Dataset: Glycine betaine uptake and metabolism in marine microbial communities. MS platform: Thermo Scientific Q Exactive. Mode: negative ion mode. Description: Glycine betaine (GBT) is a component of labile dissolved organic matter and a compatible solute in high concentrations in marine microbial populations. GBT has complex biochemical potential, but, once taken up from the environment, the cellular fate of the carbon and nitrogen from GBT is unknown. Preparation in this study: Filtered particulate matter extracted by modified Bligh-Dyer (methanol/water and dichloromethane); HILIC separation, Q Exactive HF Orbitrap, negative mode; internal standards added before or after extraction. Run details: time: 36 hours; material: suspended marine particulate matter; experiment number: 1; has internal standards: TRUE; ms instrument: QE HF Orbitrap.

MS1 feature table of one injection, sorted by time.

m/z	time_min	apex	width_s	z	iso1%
560.877	6.51	1.1e5	11	-	-
138.019	6.51	9.4e4	8	-	-
121.051	6.53	5.0e5	7	-	-
171.067	6.53	3.4e5	7	-	-
228.932	6.53	2.5e5	35	-	-
159.067	6.53	2.5e5	21	-	-
173.082	6.53	1.7e5	17	-	-
72.008	6.53	1.1e5	6	-	-
112.998	6.54	1.1e5	21	-	-
120.056	6.56	3.8e5	8	-	-
210.059	6.58	2.2e5	49	-	-
188.939	6.58	2.2e5	36	-	-
61.017	6.62	3.0e5	10	-	-
162.959	6.62	2.7e5	41	-	-
61.027	6.64	2.8e5	18	-	-
61.009	6.64	1.4e5	18	-	-
103.998	6.64	9.7e4	11	-	-
92.024	6.65	6.2e5	4	-	-
163.062	6.65	5.3e5	4	-	-
148.051	6.65	4.9e5	4	-	-
136.051	6.65	4.9e5	11	-	-
123.055	6.65	4.8e5	8	-	-
121.051	6.65	4.7e5	12	-	-
133.051	6.65	4.7e5	4	-	-
131.035	6.65	4.6e5	16	-	-
105.045	6.65	4.3e5	10	-	-
82.029	6.65	4.3e5	10	-	-
122.035	6.65	4.2e5	7	-	-
134.035	6.65	4.1e5	7	-	-
68.013	6.65	3.9e5	12	-	-
157.051	6.65	3.8e5	14	-	-
186.078	6.65	3.8e5	11	-	-
65.997	6.65	3.7e5	12	-	-
111.055	6.65	3.6e5	9	-	-
118.040	6.65	3.6e5	15	-	-
150.066	6.65	3.6e5	11	-	-
138.066	6.65	3.2e5	18	-	-
110.035	6.65	2.5e5	23	-	-
124.051	6.65	2.5e5	16	-	-
99.019	6.65	2.3e5	16	-	-
146.072	6.65	1.9e5	15	-	-
74.024	6.65	1.2e5	9	-	-
246.930	6.67	1.3e5	20	-	-
294.904	6.67	1.1e5	20	-	-
114.935	6.68	4.7e5	23	-	-
60.967	6.68	4.2e5	10	-	-
60.957	6.68	2.6e5	8	-	-
140.965	6.70	1.3e5	22	-	-
164.035	6.70	8.5e4	8	-	-
130.040	6.72	3.7e5	11	-	-
111.019	6.72	1.6e5	16	-	-
141.000	6.72	1.1e5	12	-	-
63.999	6.73	1.8e5	13	-	-
180.957	6.73	1.8e5	23	-	-
184.007	6.73	1.8e5	33	-	-
99.925	6.73	1.4e5	8	-	-
146.965	6.75	1.3e5	23	-	-
237.124	6.78	5.5e5	81	-	-
164.071	6.79	2.2e5	16	-	-
228.023	6.79	2.0e5	8	-	-
166.957	6.81	1.1e5	26	-	-
80.011	6.82	1.8e5	26	-	-
156.942	6.82	1.0e5	7	-	-
114.935	6.86	5.0e5	5	-	-
61.017	6.86	3.1e5	22	-	-
60.967	6.86	2.9e5	6	-	-
126.997	6.86	1.9e5	9	-	-
214.081	6.87	2.0e5	42	-	-
105.935	6.87	1.5e5	13	-	-
132.056	6.90	6.4e5	5	-	-
118.040	6.90	3.9e5	6	-	-
157.051	6.90	2.8e5	8	-	-
159.067	6.90	1.8e5	6	-	-
126.997	6.93	4.4e5	5	-	-
61.004	6.93	1.8e5	12	-	-
60.870	6.95	6.4e5	8	-	-
61.027	6.95	2.9e5	16	-	-
60.979	6.97	2.5e5	11	-	-
146.973	7.01	2.1e5	14	-	-
311.169	7.01	1.2e5	13	-	-
227.201	7.01	1.2e5	12	-	-
126.997	7.03	5.3e5	6	-	-
114.019	7.03	1.2e5	23	-	-
125.990	7.06	9.1e4	11	-	-
126.997	7.08	6.0e5	5	-	-
125.994	7.11	2.0e5	22	-	-
95.024	7.11	1.3e5	10	-	-
61.004	7.14	6.1e5	4	-	-
114.935	7.14	4.9e5	21	-	-
186.965	7.14	1.7e5	33	-	-
252.938	7.14	1.5e5	32	-	-
63.999	7.14	1.2e5	7	-	-
157.051	7.16	6.7e5	7	-	-
121.051	7.16	6.5e5	7	-	-
186.078	7.16	5.3e5	7	-	-
105.045	7.16	5.1e5	5	-	-
133.051	7.16	4.5e5	5	-	-
150.066	7.16	4.5e5	7	-	-
134.035	7.16	4.3e5	5	-	-
159.067	7.16	4.2e5	10	-	-
92.024	7.16	4.1e5	11	-	-
148.051	7.16	3.9e5	7	-	-
147.067	7.16	3.8e5	9	-	-
136.051	7.16	3.6e5	8	-	-
163.062	7.16	3.4e5	10	-	-
65.013	7.16	3.2e5	8	-	-
175.062	7.16	3.0e5	7	-	-
146.072	7.16	2.9e5	5	-	-
162.067	7.16	2.9e5	5	-	-
122.035	7.16	2.6e5	10	-	-
111.055	7.16	2.1e5	8	-	-
110.035	7.16	2.1e5	7	-	-
173.083	7.16	1.9e5	8	-	-
79.956	7.16	1.7e5	18	-	-
60.974	7.17	1.6e5	24	-	-
111.019	7.17	1.4e5	10	-	-
140.965	7.17	1.3e5	8	-	-
112.998	7.17	1.1e5	15	-	-
272.972	7.19	2.1e5	30	-	-
61.010	7.19	1.6e5	25	-	-
126.997	7.20	6.5e5	7	-	-
123.901	7.20	2.1e5	17	-	-
292.931	7.20	1.2e5	6	-	-
194.905	7.23	1.6e5	66	-	-
228.025	7.25	1.9e5	15	-	-
114.935	7.27	4.2e5	5	-	-
171.067	7.27	3.0e5	5	-	-
60.957	7.28	3.6e5	70	-	-
180.957	7.28	1.6e5	24	-	-
126.986	7.30	3.7e5	32	-	-
61.027	7.30	3.0e5	28	-	-
144.957	7.30	1.8e5	13	-	-
165.019	7.31	3.6e5	60	-	-
209.969	7.31	1.6e5	29	-	-
208.061	7.31	1.4e5	13	-	-
61.017	7.33	3.0e5	19	-	-
146.965	7.33	1.2e5	7	-	-
63.999	7.35	1.6e5	10	-	-
88.003	7.35	1.1e5	5	-	-
65.013	7.36	1.8e5	9	-	-
137.940	7.36	1.3e5	20	-	-
227.202	7.36	1.3e5	9	-	-
122.035	7.38	1.3e5	9	-	-
129.091	7.38	1.1e5	12	-	-
130.040	7.44	3.7e5	13	-	-
131.035	7.44	3.1e5	8	-	-
159.067	7.44	3.0e5	7	-	-
157.051	7.44	2.9e5	7	-	-
147.067	7.44	1.4e5	8	-	-
102.055	7.48	1.2e5	9	-	-
173.082	7.48	1.2e5	16	-	-
107.024	7.48	1.1e5	8	-	-
95.024	7.48	9.6e4	7	-	-
114.019	7.50	2.0e5	3	-	-
124.051	7.50	1.1e5	21	-	-
68.013	7.53	2.1e5	7	-	-
101.023	7.53	1.1e5	7	-	-
181.842	7.55	3.2e5	33	-	-
307.678	7.55	2.3e5	39	-	-
141.001	7.55	1.1e5	6	-	-
286.731	7.56	1.3e5	8	-	-
61.027	7.59	3.1e5	51	-	-
92.049	7.59	1.1e5	10	-	-
114.935	7.61	4.5e5	17	-	-
61.999	7.61	2.1e5	8	-	-
265.738	7.62	2.3e5	14	-	-
308.811	7.62	1.2e5	8	-	-
266.735	7.64	6.6e5	15	-	-
61.010	7.64	1.5e5	13	-	-
260.741	7.65	5.9e5	14	-	-
80.011	7.65	1.3e5	5	-	-
60.957	7.68	3.3e5	97	-	-
171.067	7.68	2.8e5	7	-	-
130.040	7.68	2.3e5	7	-	-
141.000	7.68	1.1e5	8	-	-
222.765	7.70	3.8e5	33	-	-
284.733	7.70	2.0e5	16	-	-
296.689	7.70	1.8e5	24	-	-
138.019	7.70	1.6e5	28	-	-
115.039	7.70	1.2e5	16	-	-
162.840	7.71	3.4e5	17	-	-
228.024	7.71	2.0e5	15	-	-
235.911	7.71	1.4e5	20	-	-
308.677	7.71	1.2e5	9	-	-
158.844	7.73	4.6e5	18	-	-
392.820	7.73	2.7e5	34	-	-
224.763	7.73	2.6e5	33	-	-
223.894	7.73	2.3e5	17	-	-
131.035	7.73	2.0e5	7	-	-
298.687	7.73	1.8e5	20	-	-
129.091	7.73	1.4e5	4	-	-
82.040	7.74	3.9e5	5	-	-
167.851	7.74	3.4e5	47	-	-
78.923	7.74	3.3e5	19	-	-
82.029	7.74	2.6e5	8	-	-
133.051	7.74	2.3e5	7	-	-
150.066	7.74	2.0e5	11	-	-
228.021	7.76	2.4e5	19	-	-
219.898	7.76	2.1e5	22	-	-
366.647	7.76	1.2e5	10	-	-
302.683	7.77	2.3e5	35	-	-
63.999	7.77	1.7e5	14	-	-
286.731	7.77	1.3e5	8	-	-
205.901	7.77	1.1e5	6	-	-
221.896	7.79	3.8e5	19	-	-
390.822	7.79	2.1e5	25	-	-
300.684	7.79	1.5e5	26	-	-
368.648	7.79	1.3e5	9	-	-
78.912	7.82	2.5e5	14	-	-
60.967	7.83	4.0e5	9	-	-
306.678	7.83	2.3e5	63	-	-
239.140	7.83	9.2e4	10	-	-
171.847	7.85	2.0e5	37	-	-
218.896	7.85	2.0e5	15	-	-
176.849	7.85	2.0e5	26	-	-
138.019	7.85	1.1e5	7	-	-
114.935	7.87	3.8e5	27	-	-
82.040	7.90	4.9e5	5	-	-
92.024	7.90	4.5e5	6	-	-
96.911	7.90	2.1e5	33	-	-
111.055	7.90	1.8e5	10	-	-
94.913	7.91	2.6e5	6	-	-
179.844	7.91	2.6e5	33	-	-
139.016	7.91	2.0e5	15	-	-
260.922	7.91	1.3e5	14	-	-
92.049	7.91	1.2e5	22	-	-
145.051	7.92	6.8e5	7	-	-
131.035	7.92	4.1e5	6	-	-
121.051	7.92	4.0e5	8	-	-
118.040	7.92	3.4e5	5	-	-
163.062	7.92	3.0e5	5	-	-
150.066	7.92	2.8e5	10	-	-
283.936	7.92	1.9e5	15	-	-
285.934	7.92	1.6e5	10	-	-
258.923	7.92	1.4e5	10	-	-
141.001	7.92	1.3e5	5	-	-
340.848	7.94	4.4e5	13	-	-
204.009	7.94	3.4e5	12	-	-
338.850	7.94	2.2e5	15	-	-
342.846	7.94	2.1e5	14	-	-
202.011	7.96	3.0e5	13	-	-
239.140	7.96	7.8e4	7	-	-
60.980	7.99	2.3e5	8	-	-
178.072	8.00	1.7e5	14	-	-
208.061	8.00	1.1e5	24	-	-
60.974	8.02	1.5e5	13	-	-
138.019	8.02	1.5e5	22	-	-
63.999	8.02	1.3e5	5	-	-
88.003	8.02	1.2e5	12	-	-
60.967	8.05	4.4e5	12	-	-
78.923	8.05	1.8e5	6	-	-
267.074	8.07	2.1e5	15	-	-
147.067	8.07	1.3e5	6	-	-
169.849	8.09	4.5e5	61	-	-
299.685	8.09	3.9e5	51	-	-
220.767	8.09	1.8e5	62	-	-
107.043	8.11	2.5e5	27	-	-
175.062	8.11	1.2e5	7	-	-
301.889	8.12	2.1e5	17	-	-
114.018	8.15	1.7e5	12	-	-
146.024	8.15	1.1e5	21	-	-
80.011	8.17	1.7e5	36	-	-
387.392	8.17	1.0e5	7	-	-
131.083	8.18	1.5e5	13	-	-
171.847	8.18	1.3e5	20	-	-
283.637	8.20	7.1e4	11	-	-
60.967	8.24	5.2e5	7	-	-
165.019	8.24	3.9e5	4	-	-
100.984	8.24	3.1e5	26	-	-
164.035	8.24	2.2e5	48	-	-
89.023	8.24	9.8e4	6	-	-
130.040	8.26	2.9e5	23	-	-
131.035	8.28	3.1e5	9	-	-
63.999	8.28	1.6e5	11	-	-
120.908	8.28	9.1e4	7	-	-
115.039	8.29	1.5e5	6	-	-
304.680	8.31	3.0e5	14	-	-
81.045	8.31	2.5e5	31	-	-
162.959	8.31	1.3e5	8	-	-
91.029	8.32	5.0e5	14	-	-
120.056	8.34	4.3e5	4	-	-
157.051	8.34	4.1e5	8	-	-
171.067	8.34	3.7e5	8	-	-
121.051	8.34	3.5e5	10	-	-
159.067	8.34	2.1e5	9	-	-
144.056	8.34	1.8e5	20	-	-
151.062	8.34	1.7e5	21	-	-
162.067	8.34	1.3e5	9	-	-
256.236	8.34	1.2e5	7	-	-
137.035	8.34	9.3e4	8	-	-
138.066	8.39	1.4e5	10	-	-
89.023	8.39	9.0e4	9	-	-
114.935	8.40	3.0e5	16	-	-
228.016	8.40	2.0e5	65	-	-
110.035	8.43	1.8e5	12	-	-
114.019	8.43	1.4e5	13	-	-
85.028	8.43	1.3e5	49	-	-
122.967	8.43	9.2e4	13	-	-
60.870	8.45	6.6e5	11	-	-
61.017	8.45	3.4e5	25	-	-
103.998	8.45	1.2e5	26	-	-
115.075	8.46	2.5e5	66	-	-
96.911	8.46	1.9e5	10	-	-
76.990	8.46	1.0e5	9	-	-
88.003	8.46	8.8e4	9	-	-
61.036	8.48	3.5e5	57	-	-
140.965	8.48	2.0e5	18	-	-
101.060	8.48	1.9e5	66	-	-
180.957	8.48	1.9e5	19	-	-
132.983	8.48	1.5e5	13	-	-
165.894	8.48	1.2e5	16	-	-
145.051	8.51	5.8e5	4	-	-
121.051	8.51	4.6e5	5	-	-
65.013	8.51	4.2e5	9	-	-
105.045	8.51	3.7e5	9	-	-
92.024	8.51	3.6e5	14	-	-
148.051	8.51	3.4e5	5	-	-
136.051	8.51	3.2e5	5	-	-
171.067	8.51	2.8e5	4	-	-
122.035	8.51	2.6e5	9	-	-
111.055	8.51	2.2e5	24	-	-
133.051	8.51	2.2e5	36	-	-
73.028	8.51	2.0e5	78	-	-
175.062	8.51	1.9e5	6	-	-
215.129	8.51	1.9e5	9	-	-
95.024	8.51	1.8e5	9	-	-
107.024	8.51	1.8e5	16	-	-
99.019	8.53	2.0e5	10	-	-
156.942	8.53	1.1e5	19	-	-
163.896	8.54	1.5e5	14	-	-
123.901	8.56	3.2e5	14	-	-
114.935	8.56	3.1e5	19	-	-
257.734	8.56	2.4e5	7	-	-
259.732	8.56	2.3e5	6	-	-
346.872	8.56	1.8e5	10	-	-
178.815	8.56	1.8e5	11	-	-
348.870	8.56	1.6e5	15	-	-
96.008	8.56	1.2e5	6	-	-
61.027	8.57	3.2e5	47	-	-
213.784	8.57	3.1e5	6	-	-
256.237	8.57	1.7e5	19	-	-
116.933	8.57	1.4e5	32	-	-
211.786	8.57	1.4e5	8	-	-
63.999	8.59	1.6e5	17	-	-
123.055	8.61	3.0e5	11	-	-
138.874	8.61	2.9e5	11	-	-
136.051	8.61	2.4e5	9	-	-
189.077	8.61	1.9e5	13	-	-
215.781	8.61	1.7e5	8	-	-
198.078	8.61	1.7e5	14	-	-
147.067	8.61	1.6e5	9	-	-
228.020	8.61	1.5e5	9	-	-
242.079	8.61	1.2e5	6	-	-
74.993	8.62	6.5e5	56	-	-
90.970	8.62	5.5e5	45	-	-
125.899	8.62	1.3e5	14	-	-
119.946	8.62	1.1e5	9	-	-
60.974	8.65	1.6e5	13	-	-
146.024	8.65	1.3e5	24	-	-
100.039	8.65	8.9e4	7	-	-
61.010	8.67	1.8e5	17	-	-
132.899	8.67	1.7e5	15	-	-
157.051	8.69	3.1e5	4	-	-
82.040	8.69	2.8e5	7	-	-
130.040	8.69	2.8e5	4	-	-
60.870	8.70	6.6e5	20	-	-
182.929	8.70	1.9e5	16	-	-
170.833	8.72	2.6e5	20	-	-
168.835	8.72	1.6e5	17	-	-
304.934	8.72	1.5e5	12	-	-
167.836	8.73	6.9e5	24	-	-
171.831	8.75	4.5e5	25	-	-
61.991	8.75	1.2e5	8	-	-
137.891	8.75	1.1e5	28	-	-
89.023	8.75	9.1e4	10	-	-
74.961	8.76	1.6e5	23	-	-
136.012	8.76	1.1e5	10	-	-
150.041	8.78	1.8e5	18	-	-
293.176	8.78	1.6e5	39	-	-
342.895	8.78	1.6e5	13	-	-
60.979	8.80	1.8e5	22	-	-
256.060	8.80	1.2e5	20	-	-
340.898	8.80	1.1e5	6	-	-
378.966	8.80	1.1e5	9	-	-
228.070	8.80	1.0e5	19	-	-
172.830	8.81	1.7e5	15	-	-
381.966	8.81	1.3e5	9	-	-
134.897	8.81	1.2e5	11	-	-
284.268	8.81	1.0e5	36	-	-
135.894	8.83	3.4e5	28	-	-
148.051	8.83	2.9e5	6	-	-
134.035	8.83	2.5e5	6	-	-
208.934	8.83	1.9e5	22	-	-
306.931	8.83	1.4e5	14	-	-
111.055	8.83	1.1e5	8	-	-
92.049	8.83	9.2e4	38	-	-
102.055	8.83	7.7e4	11	-	-
131.035	8.84	3.5e5	6	-	-
130.040	8.84	3.3e5	8	-	-
159.905	8.84	2.5e5	25	-	-
